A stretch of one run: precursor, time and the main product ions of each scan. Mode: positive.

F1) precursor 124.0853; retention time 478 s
```text
76.238(6)
79.275(8)
81.665(6)
94.561(8)
124.084(100)
```

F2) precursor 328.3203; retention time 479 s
```text
83.081(10)
86.094(8)
87.078(10)
95.085(11)
96.087(8)
97.067(9)
111.081(8)
121.098(7)
140.106(5)
153.164(7)
155.141(7)
167.109(9)
167.143(9)
177.120(7)
177.165(6)
180.165(8)
181.196(7)
185.151(6)
189.118(7)
221.220(7)
227.256(7)
237.228(7)
239.241(7)
247.252(7)
275.204(8)
281.248(7)
283.178(7)
286.307(8)
291.202(7)
294.249(7)
309.272(10)
310.307(5)
311.305(8)
326.212(6)
326.312(8)
328.323(100)
```

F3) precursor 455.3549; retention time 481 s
```text
94.071(21)
95.087(38)
97.105(25)
112.084(21)
121.060(25)
123.117(22)
137.132(65)
140.066(22)
141.092(26)
149.129(23)
165.085(25)
171.137(22)
186.120(26)
191.141(23)
198.127(22)
200.110(21)
205.161(22)
213.176(24)
215.143(24)
225.170(24)
227.143(23)
231.211(39)
232.110(24)
245.223(23)
261.164(25)
267.206(22)
283.238(21)
330.155(23)
358.217(23)
367.303(24)
393.347(30)
413.379(56)
437.330(35)
438.343(25)
453.351(25)
455.354(100)
```

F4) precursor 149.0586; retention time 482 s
```text
87.046(15)
103.054(18)
105.031(29)
136.920(2)
149.059(100)
```

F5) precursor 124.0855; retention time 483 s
```text
107.022(25)
122.040(18)
124.085(100)
```

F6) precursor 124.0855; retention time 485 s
```text
105.061(1)
109.056(10)
117.845(8)
120.065(11)
124.086(100)
```

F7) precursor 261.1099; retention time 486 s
```text
115.956(6)
136.084(8)
137.104(6)
139.108(11)
143.106(10)
167.097(2)
178.076(8)
185.105(7)
195.239(9)
207.093(4)
207.136(10)
209.149(8)
224.785(5)
227.170(3)
243.190(7)
244.155(4)
246.927(8)
261.111(100)
```

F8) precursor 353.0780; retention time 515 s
```text
95.084(33)
99.040(42)
115.112(41)
123.074(40)
151.092(30)
161.014(25)
173.158(14)
196.920(20)
198.185(22)
199.113(29)
211.131(36)
229.217(36)
230.127(19)
237.134(28)
243.208(36)
307.245(23)
311.868(17)
323.103(30)
333.170(42)
333.225(30)
335.227(33)
335.311(27)
348.999(14)
351.174(33)
351.216(67)
353.077(100)
```

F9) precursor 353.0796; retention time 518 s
```text
89.059(50)
119.083(41)
121.058(63)
134.106(40)
137.099(40)
151.095(78)
152.099(43)
155.035(49)
175.990(57)
205.115(53)
211.120(60)
225.095(44)
233.120(50)
253.135(35)
255.227(31)
267.106(49)
269.297(30)
272.260(27)
283.151(44)
284.139(53)
292.129(30)
307.304(46)
310.116(20)
317.280(41)
333.222(18)
333.301(47)
334.209(50)
334.293(51)
334.380(20)
351.109(57)
351.218(100)
353.078(51)
```

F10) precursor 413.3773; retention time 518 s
```text
96.921(30)
97.100(28)
98.913(27)
109.097(30)
133.123(33)
151.110(26)
159.121(33)
161.130(49)
163.112(28)
164.114(28)
165.130(39)
171.115(29)
173.138(49)
176.148(28)
187.112(34)
187.141(31)
201.162(52)
221.152(28)
223.069(27)
227.184(41)
228.178(33)
231.169(29)
239.242(31)
241.207(28)
256.206(28)
311.283(29)
329.238(29)
338.347(26)
394.262(30)
394.349(26)
395.370(82)
396.369(37)
397.342(43)
411.331(27)
411.363(65)
413.380(100)
```

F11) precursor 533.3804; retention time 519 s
```text
81.030(7)
101.056(8)
123.048(7)
151.097(6)
159.138(7)
177.118(8)
186.123(9)
198.160(6)
210.122(6)
211.122(7)
211.170(7)
219.061(7)
241.260(6)
243.165(6)
249.115(9)
255.160(7)
265.108(7)
267.180(8)
269.248(7)
312.269(6)
343.257(7)
364.779(6)
423.213(7)
429.283(8)
439.283(6)
445.332(7)
448.286(6)
455.351(6)
463.373(6)
467.361(7)
517.323(7)
520.352(6)
530.339(7)
530.448(7)
531.393(18)
533.382(100)
```

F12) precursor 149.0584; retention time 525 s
```text
98.961(13)
105.002(14)
105.033(18)
106.034(23)
149.059(100)
```

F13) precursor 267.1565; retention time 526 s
```text
83.081(18)
84.934(9)
151.152(17)
162.901(19)
183.168(16)
198.101(10)
211.100(15)
224.088(9)
231.139(8)
249.144(15)
251.159(14)
251.187(13)
264.901(6)
267.158(100)
```

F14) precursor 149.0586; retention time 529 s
```text
99.065(20)
105.033(22)
105.094(21)
106.036(17)
107.105(24)
110.086(14)
114.033(15)
115.080(19)
123.963(10)
149.059(100)
```

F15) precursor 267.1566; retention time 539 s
```text
78.876(2)
99.046(9)
105.031(13)
124.087(7)
128.127(2)
147.080(21)
166.127(7)
181.129(7)
194.792(13)
207.116(11)
209.117(16)
233.156(11)
237.893(9)
249.112(14)
249.139(35)
251.190(12)
265.144(11)
265.289(3)
267.156(100)
```

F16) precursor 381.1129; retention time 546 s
```text
137.134(74)
161.135(83)
177.096(89)
177.125(69)
203.096(86)
219.182(75)
223.089(94)
227.919(54)
242.923(44)
248.266(58)
250.088(38)
250.149(93)
255.996(28)
261.110(35)
273.225(51)
284.145(67)
296.138(53)
297.138(44)
309.220(47)
313.052(68)
333.196(64)
335.282(78)
337.225(86)
338.109(46)
339.111(89)
340.375(62)
341.204(92)
357.172(64)
361.203(42)
362.296(81)
363.231(69)
365.205(100)
379.150(96)
379.219(88)
379.255(56)
379.301(33)
```

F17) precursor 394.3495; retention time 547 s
```text
80.948(6)
134.085(5)
147.969(5)
149.129(5)
158.957(5)
159.118(5)
180.093(5)
183.208(5)
186.142(8)
187.144(5)
195.011(5)
195.121(6)
199.057(5)
203.175(5)
213.161(7)
226.954(5)
233.083(5)
234.028(6)
250.167(5)
255.049(6)
255.204(5)
303.171(5)
314.284(5)
322.258(5)
323.259(10)
333.188(6)
335.194(6)
337.108(12)
337.166(5)
339.103(5)
343.407(7)
349.992(6)
371.242(5)
377.322(12)
392.321(6)
394.347(100)
```

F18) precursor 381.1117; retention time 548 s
```text
81.956(32)
98.986(67)
104.005(68)
106.950(72)
156.143(56)
181.086(87)
187.109(62)
209.186(33)
217.129(44)
232.073(68)
233.074(68)
235.932(59)
243.159(49)
250.090(78)
307.164(45)
309.227(72)
311.180(60)
327.225(62)
335.176(40)
337.203(29)
338.117(100)
343.230(35)
343.330(34)
345.133(40)
363.238(44)
363.272(62)
363.302(49)
364.292(39)
364.323(68)
365.203(48)
379.156(50)
379.184(38)
379.215(62)
```

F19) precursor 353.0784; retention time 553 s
```text
87.041(13)
89.056(3)
109.062(11)
114.976(8)
115.108(11)
125.108(9)
142.097(4)
152.104(8)
158.963(9)
191.100(9)
216.916(13)
226.954(10)
239.110(7)
258.224(8)
272.838(7)
282.233(14)
296.145(10)
299.167(8)
307.204(15)
307.255(8)
317.150(8)
331.316(6)
334.315(6)
337.083(10)
351.135(11)
351.172(17)
351.215(100)
353.078(57)
```

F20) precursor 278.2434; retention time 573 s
```text
82.972(8)
91.070(16)
95.955(7)
103.074(6)
105.089(15)
117.090(13)
129.089(6)
155.125(8)
156.116(5)
162.129(7)
163.120(9)
178.110(6)
179.163(6)
179.799(6)
180.119(9)
189.111(6)
191.122(12)
193.137(9)
193.156(6)
203.126(11)
204.134(10)
204.912(8)
205.134(11)
207.164(8)
208.158(11)
216.141(6)
217.142(8)
218.151(11)
219.155(11)
221.156(7)
231.159(6)
232.172(6)
233.177(32)
233.204(6)
234.178(11)
278.243(100)
```

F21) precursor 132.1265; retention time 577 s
```text
86.111(89)
90.519(23)
97.681(13)
98.673(15)
99.531(27)
100.530(24)
132.127(100)
```

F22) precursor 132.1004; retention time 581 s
```text
86.098(36)
87.098(17)
108.937(18)
132.101(100)
```

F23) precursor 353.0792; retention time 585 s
```text
85.102(15)
103.072(13)
124.007(6)
125.936(8)
151.102(4)
183.095(7)
207.141(10)
216.918(9)
226.958(13)
229.124(10)
230.136(10)
233.067(6)
267.115(9)
271.168(10)
271.794(8)
295.122(17)
306.249(9)
313.147(12)
318.911(15)
319.156(14)
319.188(12)
333.206(4)
334.299(15)
335.303(6)
351.125(30)
351.180(23)
351.217(100)
351.324(10)
353.079(29)
```

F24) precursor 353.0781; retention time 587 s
```text
82.941(39)
97.067(21)
107.962(10)
126.027(12)
171.100(18)
176.118(26)
177.125(16)
185.841(10)
199.929(5)
206.144(18)
208.893(19)
214.911(12)
216.927(11)
217.073(16)
219.093(12)
223.092(25)
225.074(15)
226.947(15)
233.022(13)
238.114(15)
269.133(18)
284.048(6)
307.247(24)
309.163(12)
333.188(15)
334.301(19)
334.863(21)
335.154(6)
335.842(25)
351.117(41)
351.173(23)
351.214(100)
353.078(73)
```

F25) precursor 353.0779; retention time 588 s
```text
90.977(15)
131.021(16)
145.096(25)
148.085(22)
152.096(17)
158.962(11)
158.980(15)
186.131(5)
189.857(7)
191.144(17)
195.122(6)
211.047(19)
216.923(18)
218.925(15)
226.971(18)
228.970(13)
229.982(10)
279.789(14)
283.057(17)
293.080(6)
295.013(24)
301.218(18)
333.202(16)
334.314(15)
343.160(21)
351.111(10)
351.147(26)
351.179(49)
351.213(83)
351.260(24)
353.078(100)
```

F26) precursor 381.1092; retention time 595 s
```text
106.952(64)
107.068(75)
133.093(100)
158.960(34)
161.029(51)
177.064(10)
179.088(19)
190.021(67)
195.122(60)
209.914(39)
216.939(34)
223.089(64)
224.016(7)
242.917(49)
243.936(72)
244.919(58)
315.897(17)
324.211(45)
336.276(65)
363.276(52)
363.317(33)
365.184(19)
367.269(7)
375.782(39)
379.208(93)
```

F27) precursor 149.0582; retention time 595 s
```text
80.946(26)
82.945(18)
91.051(22)
105.033(21)
106.033(14)
106.858(15)
109.045(14)
124.958(11)
149.058(100)
```

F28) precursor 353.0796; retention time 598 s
```text
124.082(6)
151.097(5)
155.119(9)
158.965(5)
171.140(6)
187.242(8)
188.897(5)
189.122(5)
192.857(6)
196.911(7)
206.896(7)
206.938(7)
210.935(6)
230.138(14)
231.133(7)
248.874(6)
252.130(7)
253.078(6)
253.860(5)
254.012(6)
268.918(5)
286.876(5)
295.126(5)
301.909(6)
306.207(5)
308.885(5)
309.898(5)
318.173(6)
327.891(8)
333.196(8)
334.301(10)
347.194(5)
351.112(7)
351.178(7)
351.212(20)
353.079(100)
```

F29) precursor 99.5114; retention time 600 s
```text
77.994(5)
82.999(5)
87.003(100)
88.004(10)
88.020(16)
88.999(14)
89.015(6)
90.005(10)
90.019(5)
90.948(8)
95.857(5)
96.008(39)
97.007(52)
98.005(8)
```

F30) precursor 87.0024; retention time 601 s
```text
86.007(69)
86.100(33)
86.867(11)
87.002(100)
```

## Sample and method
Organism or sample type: Homo sapiens
Instrument: maXis
Preparation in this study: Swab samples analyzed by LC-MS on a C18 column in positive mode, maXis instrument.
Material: skin swab, nose
Method: C18 column, positive mode, maXis
Study: Surferbiome London
